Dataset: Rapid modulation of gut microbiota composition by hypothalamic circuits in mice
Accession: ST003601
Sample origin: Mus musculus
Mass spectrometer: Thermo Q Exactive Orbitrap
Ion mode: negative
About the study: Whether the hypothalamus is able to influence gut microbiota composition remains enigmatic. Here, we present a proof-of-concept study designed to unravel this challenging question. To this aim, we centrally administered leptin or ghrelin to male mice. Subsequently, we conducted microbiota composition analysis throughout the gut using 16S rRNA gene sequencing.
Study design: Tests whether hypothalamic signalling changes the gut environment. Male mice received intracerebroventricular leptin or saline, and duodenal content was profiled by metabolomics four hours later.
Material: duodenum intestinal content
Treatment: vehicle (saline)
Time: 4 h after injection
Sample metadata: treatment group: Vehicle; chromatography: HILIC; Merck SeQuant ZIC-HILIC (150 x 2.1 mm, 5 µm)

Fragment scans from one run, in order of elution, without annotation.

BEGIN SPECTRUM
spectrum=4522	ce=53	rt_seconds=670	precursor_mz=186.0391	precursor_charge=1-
#MZ, INTENSITY (%)
72.0093, 40.2
74.0251, 72.5
91.9903, 24.8
118.0524, 100.0
END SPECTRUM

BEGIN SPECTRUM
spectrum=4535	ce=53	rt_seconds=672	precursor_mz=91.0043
#MZ, INTENSITY (%)
60.7672, 92.0
61.0711, 86.4
71.4075, 90.7
86.2156, 100.0
END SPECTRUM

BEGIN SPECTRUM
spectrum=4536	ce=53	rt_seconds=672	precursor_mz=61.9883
#MZ, INTENSITY (%)
61.9884, 100.0
END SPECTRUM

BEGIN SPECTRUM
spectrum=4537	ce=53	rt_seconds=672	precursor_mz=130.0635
#MZ, INTENSITY (%)
88.0411, 100.0
END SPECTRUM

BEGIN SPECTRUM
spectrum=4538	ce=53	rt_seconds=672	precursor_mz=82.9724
#MZ, INTENSITY (%)
55.2892, 16.2
64.6779, 19.5
65.6041, 19.7
66.9593, 100.0
73.2995, 21.3
END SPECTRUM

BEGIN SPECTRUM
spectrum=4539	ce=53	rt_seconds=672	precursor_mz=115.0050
#MZ, INTENSITY (%)
71.0142, 100.0
71.5377, 37.6
86.3004, 39.4
91.9902, 65.6
97.4641, 46.7
100.7650, 42.3
END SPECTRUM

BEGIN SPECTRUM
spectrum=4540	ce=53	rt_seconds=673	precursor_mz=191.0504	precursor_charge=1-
#MZ, INTENSITY (%)
66.0459, 47.9
87.9256, 56.1
91.9918, 100.0
102.9505, 62.0
113.0734, 77.1
END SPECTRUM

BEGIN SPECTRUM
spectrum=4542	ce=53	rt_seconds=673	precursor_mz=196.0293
#MZ, INTENSITY (%)
61.0233, 4.7
79.9579, 100.0
80.9658, 20.2
91.9888, 6.7
96.9799, 5.0
106.9249, 5.5
111.0605, 5.4
124.0085, 16.6
166.0186, 6.6
END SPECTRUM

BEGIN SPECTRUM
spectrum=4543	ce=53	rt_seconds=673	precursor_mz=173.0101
#MZ, INTENSITY (%)
59.0451, 35.3
76.9706, 34.4
91.9912, 58.0
124.9895, 44.3
143.0007, 48.6
154.9488, 100.0
END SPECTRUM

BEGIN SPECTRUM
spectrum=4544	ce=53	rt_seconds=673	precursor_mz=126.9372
#MZ, INTENSITY (%)
54.9495, 18.9
80.0499, 23.1
82.9467, 100.0
91.9926, 28.4
END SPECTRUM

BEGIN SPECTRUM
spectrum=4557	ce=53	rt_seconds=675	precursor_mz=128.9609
#MZ, INTENSITY (%)
55.9916, 55.0
64.4300, 61.9
69.0954, 73.0
70.7390, 56.3
84.9437, 100.0
103.8373, 69.9
END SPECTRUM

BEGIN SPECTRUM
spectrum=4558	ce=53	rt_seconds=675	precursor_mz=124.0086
#MZ, INTENSITY (%)
79.9578, 100.0
91.9902, 10.8
98.0293, 4.9
124.0082, 26.2
END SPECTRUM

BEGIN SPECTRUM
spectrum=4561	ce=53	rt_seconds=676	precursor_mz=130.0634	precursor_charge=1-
#MZ, INTENSITY (%)
88.0412, 58.0
89.0445, 100.0
91.9880, 3.1
91.9939, 3.4
END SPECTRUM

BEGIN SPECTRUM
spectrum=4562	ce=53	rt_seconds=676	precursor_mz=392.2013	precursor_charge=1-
#MZ, INTENSITY (%)
71.0429, 1.0
88.0411, 100.0
130.0637, 8.0
261.1322, 2.1
303.2245, 1.4
330.6624, 1.1
END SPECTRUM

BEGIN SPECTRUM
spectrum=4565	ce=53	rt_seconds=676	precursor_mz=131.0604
#MZ, INTENSITY (%)
58.9784, 1.4
85.9509, 1.2
88.0411, 54.9
89.0444, 100.0
91.9895, 1.7
END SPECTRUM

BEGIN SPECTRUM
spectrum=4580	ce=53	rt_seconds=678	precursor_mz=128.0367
#MZ, INTENSITY (%)
51.8623, 4.8
58.3161, 5.4
58.9324, 4.7
61.4175, 5.6
63.2110, 5.2
91.8457, 5.7
107.2661, 6.1
112.3941, 6.5
124.0725, 5.2
128.0369, 100.0
END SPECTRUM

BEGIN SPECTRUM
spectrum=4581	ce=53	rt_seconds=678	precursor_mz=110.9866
#MZ, INTENSITY (%)
78.9595, 100.0
110.9867, 1.5
END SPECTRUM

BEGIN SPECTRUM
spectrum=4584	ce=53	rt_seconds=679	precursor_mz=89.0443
#MZ, INTENSITY (%)
62.8477, 64.6
64.1215, 56.5
71.0139, 100.0
71.5478, 54.1
END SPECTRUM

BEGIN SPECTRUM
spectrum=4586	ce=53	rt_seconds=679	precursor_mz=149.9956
#MZ, INTENSITY (%)
51.1893, 17.5
51.3569, 18.2
55.0834, 18.6
55.8592, 19.4
85.5464, 16.8
91.9914, 100.0
103.5990, 18.8
116.4081, 20.2
131.6731, 18.8
147.5455, 21.8
END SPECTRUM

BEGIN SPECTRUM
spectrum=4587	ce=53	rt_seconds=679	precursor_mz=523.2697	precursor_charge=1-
#MZ, INTENSITY (%)
56.0370, 5.1
88.0411, 100.0
97.9698, 6.1
130.0637, 10.9
294.1605, 5.9
309.0237, 7.5
363.3184, 6.4
END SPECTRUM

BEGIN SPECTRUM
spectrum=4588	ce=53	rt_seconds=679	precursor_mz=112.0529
#MZ, INTENSITY (%)
78.9595, 73.5
91.9917, 14.4
96.0215, 12.3
97.0290, 13.0
112.0533, 100.0
END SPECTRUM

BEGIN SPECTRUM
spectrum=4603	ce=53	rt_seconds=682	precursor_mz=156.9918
#MZ, INTENSITY (%)
53.6164, 1.7
59.4495, 1.4
61.7305, 1.3
67.9955, 1.3
78.9595, 100.0
80.2747, 1.6
100.4354, 1.5
110.9868, 8.3
119.3913, 1.4
133.3193, 1.5
END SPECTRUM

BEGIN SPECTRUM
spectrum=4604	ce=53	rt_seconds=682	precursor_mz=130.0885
#MZ, INTENSITY (%)
88.0411, 100.0
END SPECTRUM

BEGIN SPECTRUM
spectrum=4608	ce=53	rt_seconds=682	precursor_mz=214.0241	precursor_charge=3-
#MZ, INTENSITY (%)
56.4798, 13.7
88.0411, 100.0
91.5137, 13.6
91.9899, 21.0
96.4154, 13.2
113.5514, 14.6
120.1821, 13.2
188.9838, 13.7
191.6256, 13.4
279.2690, 13.2
END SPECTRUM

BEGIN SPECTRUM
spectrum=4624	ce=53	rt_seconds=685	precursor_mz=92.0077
#MZ, INTENSITY (%)
52.5399, 94.2
59.0411, 95.2
68.1443, 100.0
76.3573, 97.3
END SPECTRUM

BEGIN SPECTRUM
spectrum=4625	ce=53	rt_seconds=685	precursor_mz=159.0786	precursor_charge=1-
#MZ, INTENSITY (%)
57.9804, 16.6
88.0411, 82.2
91.9916, 19.4
115.0889, 36.2
159.0789, 100.0
END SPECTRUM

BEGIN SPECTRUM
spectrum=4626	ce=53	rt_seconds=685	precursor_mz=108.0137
#MZ, INTENSITY (%)
63.9624, 100.0
64.9703, 5.4
91.9934, 1.4
108.0137, 2.9
END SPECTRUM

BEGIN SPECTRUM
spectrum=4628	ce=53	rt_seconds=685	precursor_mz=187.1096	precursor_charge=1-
#MZ, INTENSITY (%)
85.1202, 32.7
91.9920, 58.1
139.8366, 39.0
145.0997, 100.0
187.1083, 43.9
END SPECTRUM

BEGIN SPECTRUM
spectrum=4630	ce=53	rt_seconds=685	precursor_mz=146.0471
#MZ, INTENSITY (%)
91.9901, 15.9
102.0571, 100.0
128.0367, 40.9
146.0468, 28.2
END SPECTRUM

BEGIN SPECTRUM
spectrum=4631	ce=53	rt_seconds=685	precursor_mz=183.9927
#MZ, INTENSITY (%)
57.0836, 19.5
68.9959, 100.0
69.9993, 64.3
77.0557, 19.4
100.9451, 20.6
END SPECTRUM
